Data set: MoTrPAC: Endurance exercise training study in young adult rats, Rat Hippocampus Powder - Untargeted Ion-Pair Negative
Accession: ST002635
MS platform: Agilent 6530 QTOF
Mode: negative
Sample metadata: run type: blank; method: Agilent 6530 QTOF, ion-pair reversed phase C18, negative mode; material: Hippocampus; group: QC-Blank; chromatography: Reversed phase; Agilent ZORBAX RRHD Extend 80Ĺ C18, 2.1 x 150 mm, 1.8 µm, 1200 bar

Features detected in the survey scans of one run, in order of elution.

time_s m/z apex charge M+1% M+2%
280 658.855 7.8e2 - - -
281 201.958 2.0e3 - - -
281 592.940 1.2e3 - - -
281 703.886 1.1e3 - - -
281 534.921 1.1e3 - - -
281 652.923 1.1e3 - - -
281 537.995 9.3e2 - - -
281 766.835 8.8e2 - - -
281 741.846 8.8e2 - - -
281 563.896 8.6e2 - - -
281 629.867 7.9e2 - - -
281 676.937 7.4e2 - - -
282 249.978 1.9e3 - - -
282 625.879 1.5e3 1 63 -
282 449.916 1.2e3 - - -
282 527.915 1.2e3 - - -
282 156.944 1.2e3 - - -
282 410.940 1.1e3 - - -
282 609.923 1.1e3 - - -
282 603.805 1.0e3 - - -
282 504.998 1.0e3 - - -
282 694.914 9.8e2 - - -
282 513.946 8.8e2 - - -
282 893.902 8.7e2 - - -
282 440.969 8.4e2 - - -
282 640.969 7.8e2 - - -
282 445.815 7.5e2 - - -
283 656.952 1.6e3 - - -
283 412.933 1.4e3 - - -
283 505.867 1.1e3 - - -
283 550.951 1.1e3 - - -
283 400.978 1.1e3 - - -
283 528.903 1.0e3 - - -
283 334.977 1.0e3 - - -
283 646.816 1.0e3 - - -
283 632.887 9.3e2 - - -
283 485.889 9.3e2 - - -
283 786.909 8.3e2 - - -
283 766.897 8.1e2 - - -
284 705.879 1.2e3 1 72 -
284 483.887 9.3e2 - - -
284 573.962 9.3e2 - - -
284 645.895 9.1e2 - - -
284 781.869 8.0e2 - - -
285 316.979 1.3e3 - - -
285 638.868 1.3e3 - - -
285 630.877 1.1e3 - - -
285 373.991 9.3e2 - - -
285 725.829 9.0e2 - - -
285 814.934 8.7e2 - - -
286 656.839 1.5e3 - - -
286 614.918 1.1e3 - - -
286 732.930 1.1e3 - - -
286 603.816 1.1e3 - - -
286 680.959 1.0e3 - - -
286 616.921 1.0e3 - - -
286 581.857 8.0e2 - - -
286 622.909 8.0e2 - - -
287 517.966 1.2e3 - - -
287 667.854 1.0e3 - - -
287 681.828 8.4e2 - - -
287 398.875 8.0e2 - - -
288 787.888 1.2e3 - - -
288 751.929 1.0e3 - - -
288 635.943 1.0e3 - - -
288 982.024 9.4e2 - - -
288 683.828 9.3e2 - - -
288 1080.938 9.2e2 - - -
288 578.861 9.0e2 - - -
288 626.869 8.3e2 - - -
288 871.881 8.1e2 - - -
289 631.955 1.7e3 - - -
289 353.962 1.5e3 - - -
289 764.817 1.1e3 - - -
289 747.861 1.1e3 - - -
289 905.853 9.9e2 - - -
289 255.233 9.5e2 - - -
289 553.941 8.7e2 - - -
289 556.869 8.4e2 - - -
289 729.837 7.5e2 - - -
290 283.265 1.1e3 - - -
290 560.890 1.0e3 - - -
290 942.843 7.7e2 - - -
291 525.903 1.1e3 - - -
291 760.819 8.6e2 - - -
291 724.892 8.3e2 - - -
291 720.805 7.8e2 - - -
292 550.886 1.1e3 - - -
292 749.867 9.9e2 - - -
292 665.854 9.4e2 - - -
292 788.882 8.1e2 - - -
292 797.813 7.4e2 - - -
293 823.855 1.1e3 - - -
293 708.877 1.0e3 - - -
293 667.861 1.0e3 - - -
293 547.923 9.8e2 - - -
293 655.968 9.6e2 - - -
293 606.909 9.5e2 - - -
293 445.924 9.2e2 - - -
293 792.884 8.6e2 - - -
